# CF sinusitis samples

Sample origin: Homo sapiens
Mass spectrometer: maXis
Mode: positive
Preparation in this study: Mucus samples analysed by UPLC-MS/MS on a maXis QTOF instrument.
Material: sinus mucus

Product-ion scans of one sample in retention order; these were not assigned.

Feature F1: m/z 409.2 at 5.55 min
m/e | 241.9 | 264.3 | 292.9 | 300.9 | 316.9 | 319.9 | 321.4 | 326.4 | 334.9 | 352.9 | 353.0 | 368.9 | 370.9 | 409.2
RelativeIntensity | 12 | 16 | 32 | 12 | 16 | 17 | 14 | 12 | 13 | 18 | 16 | 16 | 18 | 100

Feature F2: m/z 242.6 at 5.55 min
m/e | 116.0 | 136.9 | 138.1 | 147.0 | 155.9 | 174.6 | 185.9 | 186.5 | 194.9 | 210.9 | 219.2 | 221.9 | 230.9 | 231.0
RelativeIntensity | 55 | 45 | 66 | 46 | 53 | 48 | 58 | 47 | 84 | 57 | 45 | 100 | 76 | 50

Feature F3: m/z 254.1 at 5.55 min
m/e | 100.0 | 136.1 | 151.0 | 155.9 | 185.0 | 187.4 | 194.9 | 197.1 | 214.9 | 218.9 | 223.4 | 227.2 | 230.9 | 234.9
RelativeIntensity | 42 | 44 | 49 | 47 | 47 | 42 | 43 | 43 | 62 | 44 | 79 | 45 | 100 | 64

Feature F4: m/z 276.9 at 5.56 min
m/e | 107.1 | 134.9 | 162.9 | 183.9 | 188.4 | 194.9 | 195.4 | 199.0 | 205.9 | 223.9 | 230.9 | 231.9 | 248.9 | 249.1
RelativeIntensity | 62 | 88 | 89 | 55 | 56 | 100 | 62 | 64 | 59 | 66 | 85 | 56 | 57 | 59

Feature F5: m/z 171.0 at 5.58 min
m/e | 89.0 | 99.0 | 107.1 | 108.1 | 114.0 | 116.9 | 123.0 | 133.0 | 133.1 | 134.9 | 135.9 | 156.9 | 169.1 | 171.0
RelativeIntensity | 45 | 45 | 49 | 44 | 44 | 85 | 52 | 38 | 55 | 41 | 42 | 43 | 52 | 100

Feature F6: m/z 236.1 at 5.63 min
m/e | 91.1 | 99.0 | 107.1 | 108.1 | 111.0 | 119.1 | 129.0 | 133.1 | 135.1 | 136.1 | 137.0 | 143.0 | 155.0 | 172.1
RelativeIntensity | 33 | 88 | 100 | 26 | 47 | 44 | 39 | 21 | 96 | 23 | 57 | 22 | 21 | 25

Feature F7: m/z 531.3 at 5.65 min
m/e | 119.1 | 120.1 | 133.1 | 134.1 | 135.1 | 160.0 | 171.1 | 219.0 | 233.1 | 246.5 | 270.9 | 302.5 | 437.2 | 438.2
RelativeIntensity | 100 | 16 | 18 | 12 | 12 | 9 | 8 | 8 | 8 | 11 | 8 | 11 | 11 | 11

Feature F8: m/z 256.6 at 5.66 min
m/e | 99.0 | 100.5 | 107.1 | 111.0 | 119.1 | 120.1 | 135.1 | 155.0 | 158.0 | 169.1 | 177.1 | 191.9 | 203.0 | 234.9
RelativeIntensity | 28 | 28 | 100 | 60 | 40 | 31 | 100 | 23 | 21 | 42 | 26 | 21 | 24 | 42

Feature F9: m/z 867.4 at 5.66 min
m/e | 104.1 | 142.7 | 437.2 | 453.2 | 454.2 | 455.2 | 456.2 | 694.5 | 709.0 | 758.2
RelativeIntensity | 2 | 2 | 3 | 100 | 26 | 12 | 2 | 3 | 2 | 2

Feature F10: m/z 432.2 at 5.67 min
m/e | 107.1 | 111.0 | 119.1 | 120.1 | 135.1 | 153.0 | 166.0 | 175.0 | 185.0 | 203.0 | 227.1 | 257.0 | 310.9 | 312.9
RelativeIntensity | 12 | 18 | 100 | 33 | 57 | 17 | 16 | 18 | 12 | 13 | 16 | 12 | 13 | 12

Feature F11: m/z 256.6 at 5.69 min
m/e | 99.0 | 107.1 | 134.5 | 135.1 | 138.2 | 155.0 | 156.6 | 161.6 | 177.1 | 178.5 | 200.9 | 230.9 | 234.9 | 253.0
RelativeIntensity | 45 | 100 | 33 | 89 | 32 | 32 | 30 | 32 | 33 | 33 | 56 | 35 | 45 | 37

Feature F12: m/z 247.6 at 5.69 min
m/e | 99.0 | 105.0 | 107.1 | 114.0 | 119.1 | 125.0 | 135.1 | 136.1 | 141.0 | 147.1 | 155.0 | 191.0 | 200.9 | 209.1
RelativeIntensity | 28 | 14 | 51 | 18 | 16 | 27 | 100 | 19 | 24 | 14 | 15 | 23 | 16 | 14
